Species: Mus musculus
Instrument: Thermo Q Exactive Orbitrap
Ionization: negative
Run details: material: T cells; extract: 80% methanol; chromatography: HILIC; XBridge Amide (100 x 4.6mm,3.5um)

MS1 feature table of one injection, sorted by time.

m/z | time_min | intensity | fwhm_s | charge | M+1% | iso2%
89.1126 | 7.60 | 3.4e5 | 15 | - | - | -
152.0461 | 7.60 | 2.7e4 | 29 | - | - | -
157.0699 | 7.60 | 2.3e4 | 31 | - | - | -
144.0302 | 7.63 | 2.3e5 | 12 | - | - | -
228.0642 | 7.63 | 9.9e4 | 39 | - | - | -
217.0828 | 7.63 | 6.5e4 | 9 | - | - | -
116.9285 | 7.63 | 3.2e4 | 34 | - | - | -
88.9361 | 7.66 | 2.7e5 | 10 | - | - | -
201.1131 | 7.66 | 2.2e5 | 9 | - | - | -
126.0196 | 7.66 | 1.6e5 | 10 | - | - | -
129.9309 | 7.66 | 1.6e5 | 22 | - | - | -
181.0141 | 7.66 | 6.5e4 | 10 | - | - | -
108.0455 | 7.66 | 3.3e4 | 29 | - | - | -
182.0571 | 7.66 | 2.6e4 | 22 | - | - | -
137.8919 | 7.66 | 2.3e4 | 36 | - | - | -
60.0197 | 7.66 | 2.2e4 | 9 | - | - | -
267.2324 | 7.66 | 2.2e4 | 29 | - | - | -
128.0298 | 7.68 | 1.5e5 | 17 | - | - | -
69.0094 | 7.68 | 3.6e4 | 38 | - | - | -
128.0302 | 7.71 | 3.4e5 | 17 | - | - | -
128.0439 | 7.71 | 4.9e4 | 36 | - | - | -
189.0768 | 7.71 | 2.9e4 | 17 | - | - | -
164.0120 | 7.74 | 4.4e5 | 7 | - | - | -
89.0221 | 7.74 | 4.2e5 | 15 | - | - | -
226.0123 | 7.74 | 3.5e5 | 7 | - | - | -
210.0382 | 7.74 | 2.3e5 | 7 | - | - | -
129.0325 | 7.74 | 2.0e5 | 8 | - | - | -
201.9677 | 7.74 | 1.9e5 | 7 | - | - | -
89.0471 | 7.74 | 1.8e5 | 14 | - | - | -
166.0090 | 7.74 | 1.3e5 | 7 | - | - | -
127.0764 | 7.74 | 1.0e5 | 7 | - | - | -
185.9938 | 7.74 | 1.0e5 | 7 | - | - | -
218.0666 | 7.74 | 6.5e4 | 10 | - | - | -
203.9649 | 7.74 | 6.5e4 | 7 | - | - | -
147.0449 | 7.74 | 6.2e4 | 7 | - | - | -
157.0254 | 7.74 | 5.0e4 | 8 | - | - | -
82.0300 | 7.74 | 4.0e4 | 12 | - | - | -
187.9910 | 7.74 | 4.0e4 | 15 | - | - | -
119.0543 | 7.74 | 2.1e4 | 31 | - | - | -
128.0393 | 7.77 | 2.3e5 | 8 | - | - | -
128.0417 | 7.77 | 1.7e5 | 10 | - | - | -
187.0724 | 7.77 | 1.3e5 | 7 | - | - | -
253.0927 | 7.77 | 9.8e4 | 302 | - | - | -
127.8846 | 7.77 | 9.4e4 | 10 | - | - | -
100.0039 | 7.77 | 8.5e4 | 325 | - | - | -
150.0560 | 7.77 | 4.2e4 | 38 | - | - | -
155.0826 | 7.77 | 4.2e4 | 222 | - | - | -
175.0611 | 7.77 | 3.2e4 | 25 | - | - | -
125.0243 | 7.77 | 3.1e4 | 85 | - | - | -
130.1009 | 7.77 | 3.0e4 | 34 | - | - | -
142.0409 | 7.77 | 2.9e4 | 80 | - | - | -
214.0486 | 7.77 | 2.8e4 | 38 | - | - | -
145.0407 | 7.77 | 2.6e4 | 29 | - | - | -
158.9390 | 7.77 | 2.3e4 | 15 | - | - | -
231.1346 | 7.77 | 2.0e4 | 12 | - | - | -
157.0434 | 7.77 | 2.0e4 | 37 | - | - | -
164.9593 | 7.80 | 3.9e5 | 5 | - | - | -
132.0300 | 7.80 | 1.2e5 | 7 | - | - | -
243.0620 | 7.80 | 7.8e4 | 58 | - | - | -
192.0336 | 7.80 | 7.0e4 | 19 | - | - | -
185.0567 | 7.80 | 4.5e4 | 12 | - | - | -
207.0885 | 7.80 | 3.8e4 | 72 | - | - | -
128.0195 | 7.80 | 3.1e4 | 41 | - | - | -
138.0306 | 7.80 | 3.0e4 | 49 | - | - | -
91.0555 | 7.80 | 2.1e4 | 15 | - | - | -
223.1085 | 7.80 | 2.1e4 | 27 | - | - | -
173.0568 | 7.83 | 1.0e5 | 12 | - | - | -
130.0757 | 7.83 | 6.4e4 | 25 | - | - | -
196.0727 | 7.83 | 4.2e4 | 71 | - | - | -
212.0902 | 7.85 | 6.3e4 | 41 | - | - | -
147.0449 | 7.85 | 5.1e4 | 7 | - | - | -
293.1754 | 7.85 | 3.5e4 | 55 | - | - | -
303.0832 | 7.85 | 3.0e4 | 92 | - | - | -
198.1498 | 7.85 | 2.7e4 | 31 | - | - | -
156.1028 | 7.85 | 2.1e4 | 19 | - | - | -
256.0592 | 7.88 | 9.6e4 | 22 | - | - | -
187.0378 | 7.88 | 9.3e4 | 15 | - | - | -
211.0820 | 7.88 | 2.6e4 | 15 | - | - | -
199.0974 | 7.88 | 2.4e4 | 75 | - | - | -
152.0465 | 7.88 | 2.1e4 | 22 | - | - | -
130.0662 | 7.91 | 2.9e4 | 61 | - | - | -
108.0455 | 7.91 | 2.7e4 | 73 | - | - | -
118.9999 | 7.91 | 2.2e4 | 51 | - | - | -
171.0408 | 7.91 | 2.1e4 | 12 | - | - | -
118.8984 | 7.91 | 2.0e4 | 14 | - | - | -
129.0192 | 7.94 | 1.1e5 | 14 | - | - | -
88.0123 | 7.94 | 5.5e4 | 53 | - | - | -
129.0508 | 7.94 | 4.4e4 | 53 | - | - | -
129.0607 | 7.94 | 4.2e4 | 41 | - | - | -
129.0597 | 7.94 | 3.1e4 | 24 | - | - | -
260.1119 | 7.94 | 3.1e4 | 19 | - | - | -
282.2519 | 7.94 | 2.5e4 | 15 | - | - | -
130.1041 | 7.97 | 6.7e4 | 31 | - | - | -
185.0819 | 7.97 | 6.2e4 | 112 | - | - | -
257.1141 | 7.97 | 4.2e4 | 138 | - | - | -
162.0408 | 7.97 | 3.9e4 | 14 | - | - | -
189.0349 | 7.97 | 3.3e4 | 14 | - | - | -
189.0670 | 7.97 | 2.7e4 | 36 | - | - | -
203.1037 | 7.97 | 2.5e4 | 46 | - | - | -
88.9372 | 8.00 | 1.6e5 | 19 | - | - | -
89.0341 | 8.00 | 8.9e4 | 10 | - | - | -
92.9280 | 8.00 | 6.4e4 | 14 | - | - | -
130.9571 | 8.00 | 3.3e4 | 36 | - | - | -
164.0581 | 8.00 | 2.9e4 | 9 | - | - | -
92.0116 | 8.00 | 2.5e4 | 24 | - | - | -
265.0748 | 8.00 | 2.3e4 | 22 | - | - | -
130.1267 | 8.02 | 1.4e5 | 73 | - | - | -
130.0712 | 8.02 | 5.8e4 | 38 | - | - | -
160.9114 | 8.02 | 3.3e4 | 144 | - | - | -
69.0094 | 8.02 | 3.1e4 | 66 | - | - | -
169.9916 | 8.02 | 2.7e4 | 63 | - | - | -
82.0300 | 8.02 | 2.2e4 | 22 | - | - | -
149.0470 | 8.05 | 6.5e4 | 48 | - | - | -
150.0395 | 8.05 | 5.3e4 | 68 | - | - | -
434.2661 | 8.05 | 3.8e4 | 17 | - | - | -
200.1290 | 8.05 | 3.6e4 | 43 | - | - | -
208.0729 | 8.05 | 3.3e4 | 36 | - | - | -
174.9923 | 8.05 | 2.9e4 | 36 | - | - | -
227.0048 | 8.05 | 2.7e4 | 46 | - | - | -
146.9831 | 8.05 | 2.6e4 | 17 | - | - | -
132.0666 | 8.05 | 2.5e4 | 58 | - | - | -
115.0765 | 8.05 | 2.3e4 | 20 | - | - | -
116.0574 | 8.05 | 2.2e4 | 61 | - | - | -
123.9021 | 8.05 | 2.2e4 | 22 | - | - | -
164.0386 | 8.05 | 2.1e4 | 32 | - | - | -
161.0355 | 8.05 | 2.1e4 | 12 | - | - | -
129.9329 | 8.08 | 1.2e5 | 14 | - | - | -
115.9415 | 8.08 | 3.9e4 | 19 | - | - | -
173.0042 | 8.08 | 3.4e4 | 34 | - | - | -
202.0262 | 8.08 | 2.8e4 | 12 | - | - | -
203.0927 | 8.08 | 2.0e4 | 12 | - | - | -
89.0355 | 8.11 | 5.0e4 | 9 | - | - | -
152.0646 | 8.11 | 2.5e4 | 46 | - | - | -
161.0649 | 8.14 | 3.5e4 | 22 | - | - | -
166.9838 | 8.14 | 3.1e4 | 58 | - | - | -
241.0115 | 8.14 | 2.1e4 | 10 | - | - | -
128.0307 | 8.17 | 1.4e5 | 29 | - | - | -
308.0987 | 8.17 | 4.4e4 | 7 | - | - | -
201.9678 | 8.17 | 4.0e4 | 7 | - | - | -
207.0509 | 8.17 | 3.2e4 | 43 | - | - | -
255.1350 | 8.17 | 3.1e4 | 39 | - | - | -
124.0513 | 8.17 | 2.5e4 | 31 | - | - | -
92.0256 | 8.17 | 2.3e4 | 22 | - | - | -
89.0017 | 8.19 | 1.7e5 | 29 | - | - | -
210.0382 | 8.19 | 5.3e4 | 12 | - | - | -
242.0644 | 8.19 | 2.9e4 | 10 | - | - | -
271.2275 | 8.19 | 2.1e4 | 17 | - | - | -
98.9667 | 8.22 | 2.4e5 | 72 | - | - | -
89.1132 | 8.22 | 2.2e5 | 5 | - | - | -
94.9251 | 8.22 | 3.7e4 | 38 | - | - | -
128.0452 | 8.22 | 2.7e4 | 34 | - | - | -
241.1808 | 8.22 | 2.4e4 | 36 | - | - | -
315.2542 | 8.22 | 2.2e4 | 17 | - | - | -
89.0218 | 8.25 | 3.6e5 | 19 | - | - | -
176.0927 | 8.25 | 9.6e4 | 19 | - | - | -
258.0383 | 8.25 | 3.4e4 | 17 | - | - | -
163.0805 | 8.25 | 3.3e4 | 143 | - | - | -
187.0513 | 8.25 | 2.0e4 | 32 | - | - | -
89.1125 | 8.28 | 3.4e5 | 16 | - | - | -
88.9362 | 8.28 | 3.3e5 | 12 | - | - | -
130.2426 | 8.28 | 2.3e5 | 14 | - | - | -
129.9311 | 8.28 | 2.2e5 | 12 | - | - | -
127.8828 | 8.28 | 9.4e4 | 17 | - | - | -
115.9400 | 8.28 | 7.7e4 | 12 | - | - | -
116.2028 | 8.28 | 7.7e4 | 39 | - | - | -
211.0012 | 8.28 | 6.6e4 | 19 | - | - | -
140.8406 | 8.28 | 4.1e4 | 10 | - | - | -
141.1925 | 8.28 | 4.0e4 | 36 | - | - | -
208.9344 | 8.28 | 3.7e4 | 29 | - | - | -
158.9117 | 8.28 | 3.3e4 | 56 | - | - | -
118.8982 | 8.28 | 3.3e4 | 15 | - | - | -
129.2094 | 8.28 | 2.9e4 | 22 | - | - | -
156.7840 | 8.28 | 2.8e4 | 9 | - | - | -
113.0608 | 8.28 | 2.7e4 | 72 | - | - | -
146.1017 | 8.28 | 2.4e4 | 41 | - | - | -
120.0349 | 8.28 | 2.1e4 | 22 | - | - | -
173.0819 | 8.31 | 3.1e5 | 14 | 1 | 8 | -
130.0698 | 8.31 | 7.5e4 | 14 | - | - | -
187.0419 | 8.31 | 3.3e4 | 41 | - | - | -
171.1389 | 8.31 | 2.5e4 | 73 | - | - | -
278.9287 | 8.31 | 2.3e4 | 26 | - | - | -
116.0768 | 8.34 | 7.4e4 | 12 | - | - | -
167.0210 | 8.37 | 7.8e4 | 19 | - | - | -
226.1195 | 8.37 | 5.9e4 | 168 | - | - | -
199.9369 | 8.37 | 4.0e4 | 32 | - | - | -
188.1009 | 8.37 | 2.3e4 | 10 | - | - | -
190.0545 | 8.40 | 3.0e4 | 10 | - | - | -
295.1399 | 8.40 | 2.4e4 | 43 | - | - | -
162.0309 | 8.40 | 2.2e4 | 31 | - | - | -
165.0405 | 8.42 | 1.0e5 | 32 | - | - | -
197.9399 | 8.42 | 9.8e4 | 32 | - | - | -
89.0340 | 8.42 | 9.7e4 | 15 | - | - | -
79.9571 | 8.42 | 6.6e4 | 7 | - | - | -
304.0707 | 8.42 | 5.2e4 | 9 | - | - | -
144.0454 | 8.45 | 2.3e5 | 118 | - | - | -
287.0519 | 8.45 | 2.2e5 | 9 | - | - | -
181.9660 | 8.45 | 8.4e4 | 34 | - | - | -
305.0448 | 8.45 | 3.3e4 | 20 | - | - | -
179.0824 | 8.45 | 3.1e4 | 97 | - | - | -
138.0302 | 8.45 | 2.9e4 | 10 | - | - | -
